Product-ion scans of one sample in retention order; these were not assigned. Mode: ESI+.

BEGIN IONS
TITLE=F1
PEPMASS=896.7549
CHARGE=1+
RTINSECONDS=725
179.1378 2
291.1928 1
339.2859 1
543.4868 1
595.9731 1
599.5044 12
600.5126 1
767.6010 1
842.6519 1
850.6182 5
879.7416 6
880.7554 2
892.8916 1
894.6304 1
896.7665 100
END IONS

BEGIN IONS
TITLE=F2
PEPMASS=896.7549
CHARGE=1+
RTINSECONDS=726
102.0903 4
263.2362 4
597.4847 4
599.5005 100
600.5021 6
601.5227 4
850.6227 5
879.7428 31
896.7651 52
END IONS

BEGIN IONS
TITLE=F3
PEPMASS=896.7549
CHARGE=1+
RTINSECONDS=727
87.0541 15
261.2201 12
329.2841 7
337.2770 10
339.2794 8
382.7049 8
598.4854 5
599.4951 52
599.5307 7
600.5043 6
601.5295 9
651.4695 8
833.6071 4
845.8860 5
850.4860 7
850.6259 100
851.6109 9
879.7405 23
END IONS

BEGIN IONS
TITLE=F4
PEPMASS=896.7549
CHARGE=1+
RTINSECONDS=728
263.2350 10
597.4879 4
599.5029 100
600.4938 8
601.5197 7
850.6231 23
851.6309 5
879.7382 27
880.7364 5
END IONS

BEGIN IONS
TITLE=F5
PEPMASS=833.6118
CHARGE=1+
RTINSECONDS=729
79.0530 4
83.0859 3
95.0834 6
97.1029 6
105.0682 4
109.1001 15
177.1271 5
195.1381 2
235.1291 19
331.3369 3
487.3729 4
531.4011 7
553.3854 43
599.4927 4
621.4828 9
743.5187 4
828.8037 2
833.6223 100
END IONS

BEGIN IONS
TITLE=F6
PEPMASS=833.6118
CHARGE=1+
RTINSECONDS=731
60.0430 14
123.1147 20
131.0859 20
135.1130 17
195.1334 20
195.1476 5
235.1297 100
497.3577 11
531.4119 16
553.3820 95
553.9871 10
554.3776 9
554.7032 6
599.5061 13
600.5039 11
621.4843 26
622.4805 6
687.3870 7
END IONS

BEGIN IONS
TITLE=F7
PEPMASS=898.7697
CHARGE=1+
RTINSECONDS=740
67.0552 9
245.2234 4
599.5022 79
600.5131 7
601.5173 80
602.5107 9
602.5305 11
602.7257 5
603.5399 12
627.4015 3
643.5634 9
743.6043 8
851.6292 7
852.6415 46
881.7608 59
898.7822 100
END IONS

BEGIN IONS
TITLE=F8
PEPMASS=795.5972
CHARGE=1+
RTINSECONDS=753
63.0511 6
95.0835 6
121.0984 4
123.1187 8
153.1283 2
155.1052 6
195.0990 13
263.2420 3
491.3726 2
493.3965 3
513.3553 12
513.6133 2
515.3714 33
515.5815 4
601.5126 4
623.5022 18
792.6608 2
795.6060 100
END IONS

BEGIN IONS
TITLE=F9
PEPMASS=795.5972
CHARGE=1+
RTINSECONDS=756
59.0588 10
67.0534 12
102.0899 5
123.1147 7
186.2236 5
195.0995 15
247.2405 4
491.3789 1
493.3869 7
513.3497 9
514.3536 2
515.3693 24
516.3741 6
562.6190 2
601.5181 8
623.4968 8
790.9777 1
795.6082 100
END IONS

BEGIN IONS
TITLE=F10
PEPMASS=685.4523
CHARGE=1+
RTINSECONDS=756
81.0694 23
95.0836 22
109.0998 69
155.1030 17
405.2238 49
406.2334 16
491.3605 17
513.1674 6
513.3551 67
685.4616 100
END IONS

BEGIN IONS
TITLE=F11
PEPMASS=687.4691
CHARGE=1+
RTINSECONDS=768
69.0710 12
85.1011 29
95.0841 20
119.0838 20
155.1064 28
165.0934 18
195.0966 26
196.1002 12
383.2433 30
405.2249 100
515.3691 97
516.3780 21
517.1364 11
683.5399 5
END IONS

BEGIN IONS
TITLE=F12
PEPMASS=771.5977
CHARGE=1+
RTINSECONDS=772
67.0535 1
97.1027 6
109.0990 10
195.0960 25
239.2390 1
489.3538 13
490.3631 4
493.3808 6
515.3724 12
516.3762 1
577.5127 8
599.4895 2
771.6072 100
END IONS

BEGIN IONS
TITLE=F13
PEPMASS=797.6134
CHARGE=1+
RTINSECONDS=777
57.0706 6
163.1495 2
195.0969 14
493.3879 5
513.3476 1
515.3651 21
566.3412 2
586.4351 4
603.5297 8
603.9124 1
604.5314 1
625.5068 2
626.8127 2
707.9907 2
712.5043 4
729.5266 3
797.6245 100
END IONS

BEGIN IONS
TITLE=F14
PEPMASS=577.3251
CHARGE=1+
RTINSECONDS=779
67.0533 24
81.0320 22
81.0694 49
83.0880 5
109.0999 48
155.1066 51
195.0994 5
383.2398 6
405.2260 100
531.3088 7
END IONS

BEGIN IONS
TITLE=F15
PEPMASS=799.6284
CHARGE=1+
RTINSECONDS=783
71.0846 5
95.0870 5
111.1152 4
120.9691 1
123.1148 4
195.0971 16
196.1013 5
495.4022 3
515.3685 25
516.3688 2
517.3859 5
605.5530 10
606.5436 7
625.4983 2
627.5302 7
628.5273 1
716.0068 2
799.6387 100
END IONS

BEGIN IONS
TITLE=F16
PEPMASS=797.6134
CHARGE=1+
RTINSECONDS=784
101.0693 18
186.2188 55
661.4696 100
END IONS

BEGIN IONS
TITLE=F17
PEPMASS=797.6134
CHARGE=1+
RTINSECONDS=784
60.0429 10
90.9754 8
495.6796 8
513.5826 6
515.3712 17
603.5323 8
797.6237 100
END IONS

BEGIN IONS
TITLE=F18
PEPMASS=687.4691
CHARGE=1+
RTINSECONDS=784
85.0634 10
107.0841 24
113.0602 11
135.1132 11
155.1019 25
195.0960 27
383.2389 7
405.2287 43
406.2202 17
493.3848 33
515.3696 100
629.4731 15
END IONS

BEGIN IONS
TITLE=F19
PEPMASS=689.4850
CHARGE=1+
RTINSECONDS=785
43.0554 7
45.0332 9
102.0900 4
109.0999 14
119.0834 4
155.1062 3
195.0998 21
383.2402 14
405.2207 24
495.4019 10
517.3841 54
518.3946 4
689.4929 100
END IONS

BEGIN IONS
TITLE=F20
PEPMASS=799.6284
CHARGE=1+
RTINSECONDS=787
71.0845 11
109.0997 28
110.1052 9
155.1062 15
195.0971 52
267.2706 10
495.4094 6
496.4026 13
515.3680 100
517.3843 56
518.3942 8
605.5521 29
627.5313 58
628.5269 8
END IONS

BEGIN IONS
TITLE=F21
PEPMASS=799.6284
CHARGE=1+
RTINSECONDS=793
67.0523 12
95.0837 11
97.1029 26
123.1149 14
155.1069 10
195.0981 100
196.1001 4
265.2519 9
494.3786 6
495.4090 6
515.3701 67
516.3820 9
517.3816 36
605.5461 28
627.5371 17
645.4741 10
END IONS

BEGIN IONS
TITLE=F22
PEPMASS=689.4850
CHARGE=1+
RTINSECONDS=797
81.0667 7
95.0871 9
97.0995 4
109.1001 28
155.1062 9
156.0805 5
195.0995 36
383.2348 10
405.2234 50
406.2191 6
495.3985 13
517.3837 100
518.3859 6
END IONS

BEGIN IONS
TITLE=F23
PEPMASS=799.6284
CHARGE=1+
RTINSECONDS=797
60.0437 18
93.0716 7
97.0994 11
102.0900 14
109.0998 17
195.0994 100
249.2554 7
493.3883 21
495.4046 33
515.3716 42
516.3661 6
517.3857 52
517.4190 6
605.5497 40
606.5322 8
608.9434 9
627.5357 20
794.8214 5
END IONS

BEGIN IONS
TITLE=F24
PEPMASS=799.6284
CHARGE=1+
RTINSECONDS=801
60.0430 33
85.1007 35
97.0993 19
109.0997 20
195.0955 100
493.3879 28
495.3939 17
515.3682 92
517.1519 7
517.3838 46
518.3787 15
521.4600 10
627.5315 58
795.0071 10
END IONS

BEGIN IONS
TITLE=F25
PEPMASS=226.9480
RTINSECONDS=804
90.9778 100
97.9907 15
101.2748 21
167.1159 4
END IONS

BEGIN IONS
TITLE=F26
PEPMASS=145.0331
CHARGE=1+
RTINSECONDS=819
55.9332 6
62.9818 14
96.9607 18
103.9547 6
104.0087 100
END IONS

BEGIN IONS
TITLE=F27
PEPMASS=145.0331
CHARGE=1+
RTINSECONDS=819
55.9338 10
60.9871 5
62.9290 7
62.9818 100
72.9357 9
103.9559 4
104.0091 60
END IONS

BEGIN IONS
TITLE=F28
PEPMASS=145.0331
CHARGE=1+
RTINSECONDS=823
55.9340 6
62.9817 16
96.9604 19
103.9567 6
104.0085 100
END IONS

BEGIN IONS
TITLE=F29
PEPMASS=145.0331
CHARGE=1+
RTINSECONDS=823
55.9343 10
62.9293 13
62.9819 100
104.0088 52
END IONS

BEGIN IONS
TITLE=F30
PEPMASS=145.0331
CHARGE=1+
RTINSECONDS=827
62.9817 17
85.9458 4
96.9604 17
103.9543 9
104.0086 100
END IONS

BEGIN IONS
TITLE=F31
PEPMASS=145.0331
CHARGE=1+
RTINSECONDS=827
55.9339 11
62.9289 6
62.9817 100
72.9376 5
104.0086 32
END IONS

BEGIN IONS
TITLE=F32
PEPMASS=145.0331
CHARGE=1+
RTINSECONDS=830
62.9820 13
96.9606 16
99.0444 4
104.0092 100
END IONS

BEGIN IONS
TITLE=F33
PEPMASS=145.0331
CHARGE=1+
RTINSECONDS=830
55.9337 18
62.9296 5
62.9819 100
103.9549 6
104.0089 37
END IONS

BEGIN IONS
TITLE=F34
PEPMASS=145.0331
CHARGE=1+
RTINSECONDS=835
55.9333 8
62.9823 14
96.9606 24
104.0090 100
END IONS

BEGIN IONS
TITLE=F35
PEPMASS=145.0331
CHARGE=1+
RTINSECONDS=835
55.9341 32
62.9820 100
96.9604 8
104.0079 32
116.9214 4
END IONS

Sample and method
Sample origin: Penicillium atrosanguineum
Instrument: 6545 Q-TOF LC/MS
Preparation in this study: Fungal culture extracts analysed by LC-MS on an Agilent 6545 Q-TOF.
Study: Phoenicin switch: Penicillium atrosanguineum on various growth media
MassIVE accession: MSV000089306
